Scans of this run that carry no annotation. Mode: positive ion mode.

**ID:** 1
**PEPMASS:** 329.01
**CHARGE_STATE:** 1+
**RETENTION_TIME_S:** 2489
98.9851 -> 100; 131.0140 -> 3; 174.9925 -> 25;
176.9898 -> 13; 251.0002 -> 5; 252.9981 -> 11
$$$$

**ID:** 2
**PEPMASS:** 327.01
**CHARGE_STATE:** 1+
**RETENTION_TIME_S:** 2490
98.9850 -> 100; 174.9929 -> 52; 235.7907 -> 3;
251.0012 -> 16; 306.7248 -> 4
$$$$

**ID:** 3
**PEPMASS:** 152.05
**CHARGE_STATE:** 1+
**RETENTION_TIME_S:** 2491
58.0662 -> 18; 59.0740 -> 27; 73.9086 -> 2;
79.0664 -> 2; 105.8600 -> 3; 152.0477 -> 100
$$$$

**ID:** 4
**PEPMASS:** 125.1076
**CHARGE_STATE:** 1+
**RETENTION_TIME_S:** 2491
54.9818 -> 2; 62.9498 -> 2; 69.0459 -> 4;
108.0777 -> 2; 111.0214 -> 25; 116.1524 -> 2;
125.1079 -> 100
$$$$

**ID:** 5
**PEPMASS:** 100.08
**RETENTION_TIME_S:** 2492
55.0553 -> 7; 59.0615 -> 100; 60.0455 -> 6;
83.0864 -> 13; 100.0765 -> 56
$$$$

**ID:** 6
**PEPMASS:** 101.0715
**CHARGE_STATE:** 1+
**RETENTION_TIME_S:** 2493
59.0615 -> 100; 60.0455 -> 5; 83.0864 -> 4;
101.0719 -> 5
$$$$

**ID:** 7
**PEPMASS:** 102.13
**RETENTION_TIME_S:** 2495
58.0662 -> 4; 59.0615 -> 100; 60.0454 -> 6;
60.0647 -> 6; 74.0609 -> 5; 74.0974 -> 11;
102.1285 -> 80
$$$$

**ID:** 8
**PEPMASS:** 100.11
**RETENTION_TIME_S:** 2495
55.0554 -> 5; 59.0615 -> 100; 60.0455 -> 6;
83.0864 -> 12; 100.1130 -> 4
$$$$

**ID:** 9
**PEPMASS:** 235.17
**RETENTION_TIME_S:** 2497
128.9541 -> 34; 144.9932 -> 6; 179.1063 -> 4;
235.1700 -> 100
$$$$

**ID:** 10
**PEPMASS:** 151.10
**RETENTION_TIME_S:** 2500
58.0663 -> 43; 59.0741 -> 100; 89.0606 -> 84;
93.0705 -> 19
$$$$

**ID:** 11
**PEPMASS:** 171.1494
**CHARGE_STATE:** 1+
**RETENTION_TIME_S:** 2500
72.0454 -> 27; 83.0866 -> 5; 89.0718 -> 58;
171.1498 -> 100
$$$$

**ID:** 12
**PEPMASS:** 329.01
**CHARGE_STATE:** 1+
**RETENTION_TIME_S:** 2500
98.9850 -> 100; 174.9933 -> 35; 176.9896 -> 20;
251.0013 -> 5; 252.9987 -> 12; 261.1053 -> 3
$$$$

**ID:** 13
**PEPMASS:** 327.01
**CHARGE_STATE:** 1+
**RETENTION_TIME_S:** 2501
98.9850 -> 100; 174.9928 -> 44; 251.0014 -> 11
$$$$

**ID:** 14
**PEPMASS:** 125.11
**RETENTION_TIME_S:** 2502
54.0830 -> 1; 69.0458 -> 2; 91.0436 -> 1;
111.0212 -> 14; 125.1079 -> 100
$$$$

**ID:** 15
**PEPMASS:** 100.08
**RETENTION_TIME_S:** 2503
55.0553 -> 5; 59.0615 -> 100; 60.0455 -> 5;
83.0865 -> 11; 100.0765 -> 46
$$$$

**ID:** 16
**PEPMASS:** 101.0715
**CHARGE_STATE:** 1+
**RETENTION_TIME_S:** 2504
59.0615 -> 100; 60.0455 -> 6; 83.0866 -> 3;
101.0719 -> 5
$$$$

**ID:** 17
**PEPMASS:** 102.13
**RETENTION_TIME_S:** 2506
59.0615 -> 100; 60.0455 -> 4; 60.0649 -> 5;
74.0611 -> 4; 74.0974 -> 8; 102.1286 -> 65
$$$$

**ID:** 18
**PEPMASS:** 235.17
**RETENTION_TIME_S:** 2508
128.9543 -> 16; 132.0086 -> 3; 144.9937 -> 12;
177.1778 -> 3; 235.1700 -> 100
$$$$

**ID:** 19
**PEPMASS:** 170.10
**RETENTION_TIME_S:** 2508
72.0455 -> 33; 83.0865 -> 3; 89.0719 -> 87;
111.0927 -> 3; 170.0971 -> 100
$$$$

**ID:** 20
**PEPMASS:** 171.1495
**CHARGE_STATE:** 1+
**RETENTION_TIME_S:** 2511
72.0454 -> 23; 83.0866 -> 6; 89.0719 -> 49;
171.1499 -> 100
$$$$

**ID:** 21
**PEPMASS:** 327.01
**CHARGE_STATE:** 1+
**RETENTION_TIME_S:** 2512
98.9851 -> 100; 174.9928 -> 44; 251.0008 -> 14
$$$$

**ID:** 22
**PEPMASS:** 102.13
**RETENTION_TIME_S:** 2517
59.0615 -> 100; 60.0456 -> 5; 60.0649 -> 6;
74.0975 -> 8; 102.1286 -> 59
$$$$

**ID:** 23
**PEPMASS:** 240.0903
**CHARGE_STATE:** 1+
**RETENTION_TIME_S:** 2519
56.9403 -> 5; 73.0295 -> 26; 75.9405 -> 5;
89.0607 -> 10; 106.9904 -> 7; 137.8198 -> 6;
168.0702 -> 8; 193.8647 -> 6; 240.0903 -> 100
$$$$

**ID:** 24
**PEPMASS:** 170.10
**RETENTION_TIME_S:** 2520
72.0454 -> 37; 83.0866 -> 6; 89.0719 -> 87;
92.0507 -> 3; 170.0970 -> 100
$$$$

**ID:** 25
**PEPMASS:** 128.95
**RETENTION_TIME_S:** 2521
51.0516 -> 12; 55.0554 -> 18; 62.9828 -> 100;
83.0866 -> 19; 88.0770 -> 23
$$$$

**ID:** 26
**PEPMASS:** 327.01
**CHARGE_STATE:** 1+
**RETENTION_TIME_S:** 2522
51.9757 -> 3; 56.9909 -> 3; 63.9460 -> 3;
70.0988 -> 3; 98.9851 -> 100; 107.9744 -> 3;
134.9447 -> 4; 174.9930 -> 50; 251.0007 -> 22
$$$$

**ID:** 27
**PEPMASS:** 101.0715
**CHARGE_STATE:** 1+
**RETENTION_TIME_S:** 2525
59.0615 -> 100; 60.0455 -> 6; 101.0718 -> 6
$$$$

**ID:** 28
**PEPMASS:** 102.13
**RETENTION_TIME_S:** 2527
59.0615 -> 100; 60.0456 -> 5; 60.0648 -> 6;
74.0975 -> 7; 102.1286 -> 55
$$$$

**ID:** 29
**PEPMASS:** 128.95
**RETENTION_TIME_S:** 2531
62.9828 -> 100
$$$$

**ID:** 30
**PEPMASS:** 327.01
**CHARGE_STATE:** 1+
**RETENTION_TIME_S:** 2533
98.9850 -> 100; 158.9268 -> 3; 163.0015 -> 3;
174.9928 -> 47; 251.0003 -> 15; 293.6949 -> 3;
320.9226 -> 3
$$$$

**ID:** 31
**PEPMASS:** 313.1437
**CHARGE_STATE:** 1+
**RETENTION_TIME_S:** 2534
91.0551 -> 100; 101.9528 -> 6; 149.0240 -> 44;
226.8588 -> 5
$$$$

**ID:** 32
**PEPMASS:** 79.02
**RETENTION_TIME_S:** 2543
61.0118 -> 24; 62.0196 -> 9; 63.9989 -> 89;
79.0222 -> 100
$$$$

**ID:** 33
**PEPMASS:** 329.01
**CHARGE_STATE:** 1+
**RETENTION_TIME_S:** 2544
98.9850 -> 100; 174.9931 -> 39; 176.9900 -> 12;
212.8363 -> 4; 238.0219 -> 4; 251.0022 -> 5;
252.9980 -> 13
$$$$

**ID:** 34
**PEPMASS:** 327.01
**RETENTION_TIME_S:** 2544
93.9471 -> 3; 98.9850 -> 100; 106.8619 -> 3;
174.9928 -> 58; 182.9823 -> 3; 194.7757 -> 4;
235.1855 -> 3; 251.0009 -> 17
$$$$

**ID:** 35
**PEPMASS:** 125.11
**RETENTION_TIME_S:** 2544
72.8783 -> 2; 103.9435 -> 3; 111.0213 -> 26;
125.1080 -> 100
$$$$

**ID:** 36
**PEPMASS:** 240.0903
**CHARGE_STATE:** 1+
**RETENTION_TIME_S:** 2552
59.9528 -> 4; 73.0295 -> 41; 85.0801 -> 5;
168.0695 -> 29; 208.1250 -> 5; 240.0910 -> 100
$$$$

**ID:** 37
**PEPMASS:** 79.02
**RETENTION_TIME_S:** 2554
61.0118 -> 21; 62.0196 -> 3; 63.9988 -> 78;
79.0222 -> 100
$$$$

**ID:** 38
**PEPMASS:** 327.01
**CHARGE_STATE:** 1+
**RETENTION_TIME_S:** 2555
98.9851 -> 100; 174.9931 -> 45; 218.9177 -> 4;
251.0005 -> 8
$$$$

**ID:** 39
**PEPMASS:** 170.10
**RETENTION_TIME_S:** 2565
72.0455 -> 40; 83.0866 -> 10; 89.0719 -> 88;
92.0500 -> 3; 93.0582 -> 3; 170.0972 -> 100
$$$$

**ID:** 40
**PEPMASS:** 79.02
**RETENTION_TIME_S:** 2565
61.0118 -> 25; 62.0196 -> 7; 63.9989 -> 82;
79.0222 -> 100
$$$$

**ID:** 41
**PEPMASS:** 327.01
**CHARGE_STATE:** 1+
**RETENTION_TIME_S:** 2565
72.0188 -> 3; 98.9850 -> 100; 174.9928 -> 48;
201.9445 -> 4; 241.2224 -> 4; 251.0010 -> 17;
268.7215 -> 4
$$$$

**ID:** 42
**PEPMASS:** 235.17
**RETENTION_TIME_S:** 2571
58.0780 -> 3; 113.0770 -> 4; 134.9458 -> 4;
144.9935 -> 15; 149.9621 -> 4; 179.1075 -> 5;
235.1701 -> 100
$$$$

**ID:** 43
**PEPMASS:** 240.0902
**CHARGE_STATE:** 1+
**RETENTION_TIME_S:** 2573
53.8973 -> 4; 59.9215 -> 4; 63.0411 -> 4;
73.0295 -> 48; 89.0612 -> 7; 110.9387 -> 4;
167.0837 -> 4; 168.0697 -> 18; 168.8735 -> 4;
240.0910 -> 100
$$$$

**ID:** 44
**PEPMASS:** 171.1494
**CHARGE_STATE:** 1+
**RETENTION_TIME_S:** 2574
72.0454 -> 23; 83.0865 -> 6; 89.0719 -> 51;
171.1499 -> 100
$$$$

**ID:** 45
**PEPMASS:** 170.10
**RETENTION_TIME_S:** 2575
72.0455 -> 30; 83.0868 -> 3; 89.0719 -> 82;
92.0505 -> 3; 93.0585 -> 4; 107.0196 -> 3;
170.0971 -> 100
$$$$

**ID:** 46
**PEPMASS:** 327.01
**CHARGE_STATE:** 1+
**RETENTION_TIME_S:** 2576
86.9853 -> 3; 98.9851 -> 100; 123.0919 -> 3;
146.1826 -> 3; 174.9926 -> 52; 251.0012 -> 17
$$$$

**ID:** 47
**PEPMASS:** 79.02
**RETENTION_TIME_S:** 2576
61.0118 -> 21; 62.0196 -> 6; 63.9989 -> 80;
79.0222 -> 100
$$$$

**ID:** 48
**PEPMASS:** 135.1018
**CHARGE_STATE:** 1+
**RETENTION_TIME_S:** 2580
73.0659 -> 100; 94.0660 -> 36; 123.8423 -> 24
$$$$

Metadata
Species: Pseudomonas_sp
Mass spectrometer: Q Exactive
Preparation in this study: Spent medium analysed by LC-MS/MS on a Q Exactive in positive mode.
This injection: strain: URHB0015; material: spent medium; treatment: bacterial isolate incubation in plant exudates; method: Q Exactive, positive mode, LC-MS/MS
Study: Avena isolates exudates uptake
